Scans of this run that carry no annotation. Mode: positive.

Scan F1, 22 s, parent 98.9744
strong (>30%): 98.9740
weak (<5%): 98.0695

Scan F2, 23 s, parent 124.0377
strong (>30%): 124.0387
medium (5-30%): 84.9561 78.0321

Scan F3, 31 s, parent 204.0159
strong (>30%): 177.0025 158.9963 116.9830 98.9732
medium (5-30%): 200.9856 198.0108 197.0373 195.0162 181.0241 181.0000 180.9854 180.0086 179.9663 176.0272 175.9879 174.9769 164.0201 163.9663 163.0107 162.9840 158.9736 158.0106 155.9710 145.1042 145.0071 144.9803 143.9960 140.0039 132.9566 128.0246 126.0590 102.9687 90.9719
weak (<5%): 161.0172 141.1235

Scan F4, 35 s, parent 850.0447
strong (>30%): 850.0447 808.0000
medium (5-30%): 808.9979 705.6763 675.9607 655.9653 583.9977 563.9724 504.7675 309.9720 247.9189 227.9234 152.1523 98.9158
weak (<5%): 837.5002 808.8834 806.6381 769.7945 718.7953 677.8111 634.7552 626.9681 598.7198 563.9421 492.1133 477.3504 461.9142 411.9428 391.9306 386.7100 357.9494 344.8551 299.9220

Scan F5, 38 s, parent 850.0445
strong (>30%): 850.0483 807.9940
medium (5-30%): 808.9872 808.8542 787.8632 757.9244 741.7469 729.9008 710.7996 678.5643 675.9877 655.9709 650.7724 648.8695 642.6072 634.7780 628.4910 589.8094 568.9766 460.9851 451.9398 424.8657 417.1661 386.9582 372.4069 371.8502 339.9529 324.9251 317.9268 300.9658 267.0146 250.0273 228.9108 227.9267 118.9734 83.0210

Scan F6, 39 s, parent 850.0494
strong (>30%): 850.0555 808.0006
medium (5-30%): 808.9965 701.7608 676.0027 675.9668 670.7681 668.6030 654.8011 603.9896 404.9823 125.9955
weak (<5%): 813.0977 767.7770 767.5874 735.8528 724.8565 702.2772 696.0058 693.9763 676.9999 676.6232 666.6880 655.9814 563.9894 560.9212 546.7643 543.9567 480.0115 471.9629 411.9393 320.9375 247.9348 203.2411

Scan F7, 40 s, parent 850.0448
strong (>30%): 850.0445 809.0087 807.9999
medium (5-30%): 808.9335 789.9715 758.7682 694.0101 675.9756 655.9741 615.7145 523.9647 513.9788 498.8831 471.9485 431.9431 392.9397 383.9386 339.9254 305.0045 302.9288 232.9621 225.9335 175.9895 174.0064 153.0622 143.0720
weak (<5%): 760.6323 757.9854 729.1484 704.1751 676.9477 413.8004 411.9160 387.7889 297.9324 240.1306

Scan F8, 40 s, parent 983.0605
strong (>30%): 922.0093
medium (5-30%): 923.0069 903.3033 790.9682 789.9967 750.7464 715.6620 628.9694 412.9195 247.9322 230.9307 175.0309
weak (<5%): 887.8328 850.6755 843.5423 842.6501 824.1710 793.7679 753.1063 750.8337 748.5272 719.9110 718.6812 677.9683 677.9083 677.6480 666.8537 642.8011 621.7458 606.9370 566.9380 486.7960 321.9300 320.9182 245.9350 229.0650

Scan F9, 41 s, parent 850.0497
strong (>30%): 808.0029
medium (5-30%): 808.9990 807.5646 763.9415 712.7749 700.9022 675.9905 639.9451 523.9518 451.9508 404.9352 299.9163 283.9812 208.7764 187.9482
weak (<5%): 804.4200 763.0099 758.9211 740.9091 739.5480 720.9417 713.8902 657.4655 648.8409 593.1961 585.8651 583.9369 548.8378 535.0517 482.9825 348.9637 293.9213 247.9272 237.0070 236.9613 208.9279

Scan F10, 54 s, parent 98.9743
strong (>30%): 98.9748
weak (<5%): 98.0958

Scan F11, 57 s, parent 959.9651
strong (>30%): 959.9636
medium (5-30%): 957.9980 870.8057 756.7451
weak (<5%): 943.9819 923.9434 922.0156 860.7440 843.7458 840.7394 839.8452 837.1329 824.7388 801.9592 790.8533 790.2562 767.8652 749.6750 740.6717 737.0186 702.6342 698.8910 676.6321 657.9794 646.6857 609.6690 608.8829 543.5216 526.9420 511.8987 499.7643 453.0830 317.0514 80.9472

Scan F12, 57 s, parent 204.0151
strong (>30%): 177.0061 98.9740
medium (5-30%): 195.0192 185.9593 181.0270 180.9987 179.9607 175.9751 173.9846 162.9882 161.0246 159.9677 158.9963 158.9763 158.9627 158.0085 156.9730 149.0988 145.0112 144.9809 143.9911 143.0039 139.9966 132.9642 126.9648 117.9884 116.9894

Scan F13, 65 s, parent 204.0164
strong (>30%): 176.9818 162.9887 158.9957 158.9719 98.9737
medium (5-30%): 199.0039 195.0131 188.9506 181.0313 180.9988 179.0360 177.9822 177.0099 175.9876 173.9812 163.9096 163.0157 161.0101 159.0662 158.0135 156.9693 144.9924 143.0028 141.0097 139.9991 134.9892 131.0730 125.9872 123.9585 116.9851 114.9456
weak (<5%): 159.0949 84.9591

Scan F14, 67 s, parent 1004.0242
strong (>30%): 943.9913
medium (5-30%): 999.1828 946.0082 944.9937 935.6428 923.0118 909.4047 874.6605 836.6333 819.3643 768.8480 740.8365 677.9626 431.9352 264.9150
weak (<5%): 948.1829 945.8836 940.9838 929.1804 803.4305 758.8495 720.7289 677.5668 565.8554 470.9548

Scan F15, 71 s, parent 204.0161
strong (>30%): 195.0129 163.0193 162.9923 158.9979 98.9744
medium (5-30%): 198.0079 186.0327 186.0031 185.0898 181.0045 176.9812 175.9763 169.1231 169.0861 166.9560 165.0168 162.9523 162.0332 159.0784 157.9982 157.9636 156.9787 152.9921 145.0975 145.0050 144.9812 144.0000 140.0005 139.0170 132.9596 131.0818 128.0305 125.9887 120.9689 116.9840 102.9641

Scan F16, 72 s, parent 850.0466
strong (>30%): 850.0463 809.0076 808.0056
medium (5-30%): 809.9888 807.9178 807.8519 807.3262 804.8493 780.5383 678.9473 675.9659 627.9774 589.9805 578.8821 569.7122 563.9755 543.9570 517.8033 504.3098 478.8229 432.9683 397.0182 326.9006 317.9473 232.9807 232.9151 227.9313
weak (<5%): 843.5345 698.8183 672.7681 665.8079 656.9366 642.6841 569.6883 245.9410 198.0739

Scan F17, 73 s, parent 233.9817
strong (>30%): 192.9778 191.9724 174.9714 132.9563
medium (5-30%): 211.0005 209.9601 207.8872 207.0046 204.9802 204.0639 195.0599 193.0040 192.1947 191.0176 184.9275 174.9422 173.9624 172.9538 162.0330 160.9899 160.9203 157.0113 156.9572 155.9740 150.9740 150.9135 149.9599 144.9923 143.1350 142.9149 134.9981 134.9532 134.9414 130.9649 95.0856 84.9593

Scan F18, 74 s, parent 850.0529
strong (>30%): 807.9968
medium (5-30%): 850.0488 810.0148 809.0286 808.7176 789.4932 712.7769 695.9533 676.9874 590.8084 543.9540 523.9506 410.9857 319.9382 293.9159 291.9406 237.9901 212.9176
weak (<5%): 813.3472 808.9156 807.8870 807.7830 801.6306 693.9706 675.9956 675.9533 660.7795 563.9364 544.9352 529.1876 521.9622 411.9302 304.9291 228.9045 209.0950 207.9132

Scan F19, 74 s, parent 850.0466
strong (>30%): 807.9994
medium (5-30%): 850.0461 809.0139 807.8796 767.9789 743.9178 719.7791 694.8348 683.0693 675.9891 380.0211 333.3997 328.8878 277.9546 166.0244
weak (<5%): 813.0873 809.9948 808.9219 730.8951 712.7795 706.3498 675.8282 629.2874 496.8786 451.9582 377.8680 370.9756 336.9071 319.9330

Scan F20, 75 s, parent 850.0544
strong (>30%): 850.0584 808.9989 808.0028
medium (5-30%): 809.9697 808.8149 799.8141 789.0019 765.9474 763.7311 728.2831 709.1519 695.9665 677.7507 675.9971 658.7098 655.9718 647.7812 625.7264 605.7046 604.1878 563.9580 541.9300 532.7952 523.5855 512.8797 451.9579 336.9507 319.9251 258.8812 205.0873 90.9748
weak (<5%): 807.0253 693.9908 523.8016

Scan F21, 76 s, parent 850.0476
strong (>30%): 807.9958
medium (5-30%): 845.9689 809.9924 809.0070 807.5007 806.2555 800.0247 797.6400 762.2343 744.9365 735.1540 718.4638 692.6833 683.7149 675.9835 675.9093 661.4522 637.9360 636.9860 584.9672 563.9611 561.9648 543.9540 530.9169 523.8955 477.1313 459.7844 450.8871 431.9378 409.9345 391.9258 366.9757 332.1650 247.9861 228.9090 173.9923

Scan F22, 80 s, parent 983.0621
strong (>30%): 922.0145
medium (5-30%): 950.6018 944.0602 924.0170 922.9960 921.8967 899.0618 810.7002 808.0089 784.8119 677.9615 625.9225 565.9368 474.9024 472.4657 470.8487 247.9298 175.0338 126.0275
weak (<5%): 969.5988 921.8405 921.0322 869.7501 862.8184 827.0532 801.7374 790.0106 789.9532 735.6518 717.7543 572.7783 545.9465 537.8721 476.3221 236.9545 175.9870

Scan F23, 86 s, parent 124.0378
strong (>30%): 124.0386
medium (5-30%): 118.9416 107.0701 80.0471

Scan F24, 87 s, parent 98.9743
strong (>30%): 98.9739
weak (<5%): 95.4835

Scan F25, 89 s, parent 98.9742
strong (>30%): 98.9737
weak (<5%): 99.1256

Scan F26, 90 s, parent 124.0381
strong (>30%): 124.0386
medium (5-30%): 98.9751 83.0582 80.9830 80.0496

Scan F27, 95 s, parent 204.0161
strong (>30%): 177.0075 176.9824 158.9997 98.9753
medium (5-30%): 204.0179 195.0185 186.0129 182.0996 181.9896 181.0294 180.9956 163.0352 163.0161 162.9857 162.1009 159.9784 158.9749 158.0101 155.0011 146.0115 145.0063 144.0173 142.9515 140.0003 134.9908 133.9680 132.9566 119.0220 116.9846 114.9790

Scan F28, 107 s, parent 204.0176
strong (>30%): 181.0262 180.9993 177.0050 176.9814 158.9922 145.0049 144.9829 134.9959 102.9665 98.9750
medium (5-30%): 199.0091 195.0147 194.9838 183.0192 180.0130 175.9834 174.9845 174.9705 164.9639 163.9653 163.0152 162.9889 160.9426 158.0101 156.9743 153.9674 147.0623 142.9520 132.9585 120.9794 119.0223 116.9871 103.0485 98.9533 98.8571 82.9954

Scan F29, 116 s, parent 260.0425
strong (>30%): 219.0147 177.0077 158.9980
medium (5-30%): 255.0422 244.1151 240.9979 239.0312 237.0196 236.0411 230.8609 218.0365 218.0211 203.1338 201.0685 200.0266 198.9836 197.0251 195.0221 177.8834 176.8429 176.0090 175.9357 157.9840 157.0945 155.9765 155.8879 144.9624 139.9988 127.9683 116.9440 98.9638
weak (<5%): 218.9115

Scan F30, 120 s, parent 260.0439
strong (>30%): 195.0164 177.0066 158.9937 98.9743
medium (5-30%): 250.0030 240.9782 238.9948 219.8768 219.0169 218.9938 218.0385 217.9938 202.0205 201.9789 201.0157 200.9220 200.0209 196.0569 196.0187 191.0272 183.1026 181.0138 176.9816 176.9355 173.9886 170.8986 161.0749 157.9687 157.0039 143.0007 141.0060 140.0003 134.9973 125.0016 118.9623 116.9851

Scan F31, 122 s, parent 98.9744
strong (>30%): 98.9744
weak (<5%): 97.9919

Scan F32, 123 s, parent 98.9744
strong (>30%): 98.9745

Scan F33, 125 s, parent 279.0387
strong (>30%): 195.0176 177.0063 98.9743
medium (5-30%): 277.2639 258.9457 238.0297 237.2210 237.0486 237.0207 235.9925 232.0221 221.9531 221.0299 220.9659 218.9787 207.0184 206.0834 198.9551 196.9188 196.0179 189.0392 178.9176 173.0533 168.9160 158.9977 158.9735 150.9714 128.9047 117.0711 116.9885 116.9719 115.9893
weak (<5%): 199.9512 179.1780

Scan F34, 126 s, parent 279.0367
strong (>30%): 237.0363 177.0065 158.9958 98.9744
medium (5-30%): 277.1832 254.0015 246.1621 241.0065 234.9222 231.9572 224.0125 219.0258 207.0114 195.0131 194.9929 193.0289 191.9791 191.0841 189.0074 151.9782 135.0027 126.9782 116.9820 104.9888

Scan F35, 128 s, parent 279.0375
strong (>30%): 177.0070 158.9947 98.9734
medium (5-30%): 266.9253 255.0277 239.0517 237.0294 219.0155 218.9924 217.0603 209.0311 201.1260 201.0061 195.0159 192.0648 179.0117 178.0112 176.0210 174.9659 173.0170 171.9928 149.0180 148.9925 147.0436 105.0317
weak (<5%): 179.1754

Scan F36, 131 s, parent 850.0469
strong (>30%): 809.0094 808.0077
medium (5-30%): 810.0091 744.8991 732.6717 723.0314 695.9891 695.3407 694.9546 677.9934 675.9794 667.3454 666.8897 656.3180 654.9469 582.8112 579.9739 563.9634 545.9623 543.9537 494.8140 478.8185 467.1579 448.3171 445.7970 442.0122 436.8442 391.9320 348.9682 319.9276 245.9366 243.9380 212.9205 166.9365

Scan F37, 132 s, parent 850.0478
strong (>30%): 850.0402 808.0057
medium (5-30%): 809.0778 809.0175 808.9742 773.3117 732.4778 710.3165 697.9961 686.9460 676.0057 665.7662 655.9746 613.7369 585.4312 563.9720 555.8936 552.7418 550.8100 535.6536 523.9484 486.0159 436.8441 435.7082 431.9366 422.7502 402.7553 344.8387 328.9647 327.0932 236.9621 227.9969 221.9447 210.9429 173.9931 164.9430

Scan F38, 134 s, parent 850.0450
strong (>30%): 850.0479 808.0010
medium (5-30%): 843.8923 813.1224 808.9955 784.6022 699.3011 696.3453 677.9993 675.9772 642.7437 571.8479 553.6943 495.8531 452.9553 431.9415 408.8369 368.9709 359.9349 317.9388 231.0904
weak (<5%): 814.0524 807.8079 805.9156 771.6152 718.6978 695.0469 675.0034 568.7335 545.9031 469.0755 429.9601 320.9233 138.0546

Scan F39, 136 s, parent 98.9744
strong (>30%): 98.9746
weak (<5%): 98.9411 97.9632

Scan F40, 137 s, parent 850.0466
strong (>30%): 850.0460 809.0004 808.0029
medium (5-30%): 810.6105 807.9382 777.5701 753.0289 694.2184 692.6187 690.7562 675.9717 675.1945 672.9686 670.1998 635.9659 615.8527 599.7329 589.3267 563.9724 561.4674 454.9113 451.9583 432.0303 358.0457 348.9709 343.9857 327.9695 297.9290 277.9750 254.9682 245.9411 237.9913 236.9619 214.0030 173.9969 134.9993

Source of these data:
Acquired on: maXis
Run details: run type: blank
Dataset: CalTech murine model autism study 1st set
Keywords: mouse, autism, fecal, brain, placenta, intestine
